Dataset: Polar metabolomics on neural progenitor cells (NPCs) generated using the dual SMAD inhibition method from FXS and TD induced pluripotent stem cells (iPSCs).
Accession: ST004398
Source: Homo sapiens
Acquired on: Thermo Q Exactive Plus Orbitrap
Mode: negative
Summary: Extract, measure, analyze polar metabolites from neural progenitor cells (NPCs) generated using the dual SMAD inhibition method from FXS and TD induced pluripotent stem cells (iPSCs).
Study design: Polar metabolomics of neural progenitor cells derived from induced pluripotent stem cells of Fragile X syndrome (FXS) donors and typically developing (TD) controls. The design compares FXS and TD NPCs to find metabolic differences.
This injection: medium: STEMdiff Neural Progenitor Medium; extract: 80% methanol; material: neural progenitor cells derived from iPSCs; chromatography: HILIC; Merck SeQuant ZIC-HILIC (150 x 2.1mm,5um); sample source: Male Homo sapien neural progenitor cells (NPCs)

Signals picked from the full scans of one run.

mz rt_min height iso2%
163.025 14.86 1.2e5 -
190.081 14.86 1.2e5 -
93.019 14.86 1.2e5 -
90.026 14.96 1.3e5 -
107.060 14.96 1.3e5 -
188.065 14.96 1.2e5 -
132.983 14.96 1.2e5 -
122.032 14.96 1.1e5 -
166.025 14.98 1.6e5 -
176.065 14.98 1.6e5 -
158.054 14.98 1.5e5 -
131.043 14.98 1.4e5 -
192.088 14.98 1.4e5 -
197.057 14.98 1.4e5 -
201.041 14.98 1.4e5 -
103.039 14.98 1.4e5 -
113.023 14.98 1.3e5 -
192.052 14.98 1.3e5 -
148.014 14.98 1.2e5 -
171.030 14.98 1.2e5 -
131.060 14.98 1.2e5 -
130.050 14.98 1.1e5 -
117.020 15.01 5.3e5 -
164.057 15.01 2.4e5 -
123.066 15.01 1.6e5 -
187.081 15.01 1.2e5 -
188.939 15.01 1.2e5 -
106.043 15.13 1.1e5 -
117.020 15.17 6.4e5 -
192.088 15.17 1.4e5 -
154.025 15.17 1.4e5 -
143.045 15.17 1.2e5 -
182.963 15.17 1.2e5 -
192.052 15.17 1.2e5 -
192.041 15.20 1.3e5 -
158.054 15.20 1.3e5 -
204.913 15.20 1.2e5 -
196.928 15.20 1.1e5 -
117.020 15.27 4.2e5 -
106.048 15.27 1.2e5 -
165.030 15.27 1.2e5 -
99.007 15.27 1.1e5 -
162.041 15.29 1.6e5 -
107.060 15.29 1.4e5 -
154.959 15.29 1.2e5 -
85.003 15.34 1.1e5 -
406.903 15.37 2.5e5 -
199.097 15.37 1.3e5 -
117.020 15.39 4.8e5 -
126.055 15.42 1.2e5 -
158.126 15.46 1.2e5 -
117.020 15.49 4.5e5 -
145.040 15.51 1.5e5 -
134.054 15.51 1.3e5 -
117.019 15.56 5.9e5 -
220.084 15.56 3.0e5 -
109.003 15.56 2.7e5 -
146.046 15.56 2.6e5 -
207.052 15.56 2.1e5 -
131.043 15.56 1.7e5 -
148.014 15.56 1.4e5 -
93.027 15.56 1.4e5 -
163.025 15.56 1.4e5 -
187.081 15.56 1.4e5 -
179.093 15.56 1.3e5 -
195.067 15.56 1.3e5 -
161.054 15.56 1.2e5 -
130.050 15.56 1.2e5 -
189.089 15.56 1.2e5 -
153.041 15.56 1.2e5 -
126.055 15.61 1.4e5 -
154.959 15.61 1.2e5 -
83.012 15.61 1.1e5 -
213.185 15.63 1.4e5 -
117.019 15.66 6.3e5 -
134.046 15.66 2.1e5 -
165.030 15.66 1.5e5 -
187.098 15.66 1.4e5 -
132.983 15.68 1.1e5 -
194.939 15.73 1.2e5 -
314.887 15.78 1.6e5 -
220.101 15.78 1.2e5 -
71.012 15.78 1.2e5 -
154.959 15.80 1.3e5 -
328.926 15.82 3.1e5 -
250.948 15.85 2.9e5 -
117.020 15.87 6.4e5 -
201.041 15.87 1.6e5 -
118.950 15.87 1.5e5 -
129.018 15.87 1.4e5 -
85.039 15.87 1.4e5 -
108.027 15.87 1.4e5 -
106.043 15.87 1.3e5 -
131.043 15.87 1.3e5 -
142.061 15.87 1.2e5 -
204.077 15.87 1.2e5 -
118.008 15.87 1.1e5 -
132.031 15.87 1.1e5 -
103.039 15.90 1.5e5 -
165.066 15.90 1.4e5 -
161.035 15.90 1.4e5 -
113.023 15.90 1.3e5 -
187.073 15.92 1.7e5 -
195.088 15.92 1.3e5 -
136.948 15.92 1.2e5 -
194.939 15.97 1.2e5 -
122.054 15.97 1.2e5 -
107.060 15.99 1.3e5 -
197.057 15.99 1.1e5 -
90.026 16.02 1.6e5 -
117.020 16.09 4.6e5 -
182.963 16.09 1.3e5 -
138.019 16.09 1.2e5 -
117.020 16.18 5.7e5 -
206.057 16.18 1.5e5 -
106.048 16.18 1.5e5 -
190.081 16.18 1.4e5 -
204.077 16.18 1.3e5 -
119.043 16.18 1.3e5 -
149.071 16.18 1.2e5 -
187.098 16.26 1.2e5 -
134.054 16.28 1.4e5 -
153.041 16.28 1.3e5 -
144.974 16.30 1.2e5 -
171.030 16.35 1.8e5 -
202.062 16.38 1.4e5 -
181.051 16.38 1.2e5 -
179.045 16.40 1.2e5 -
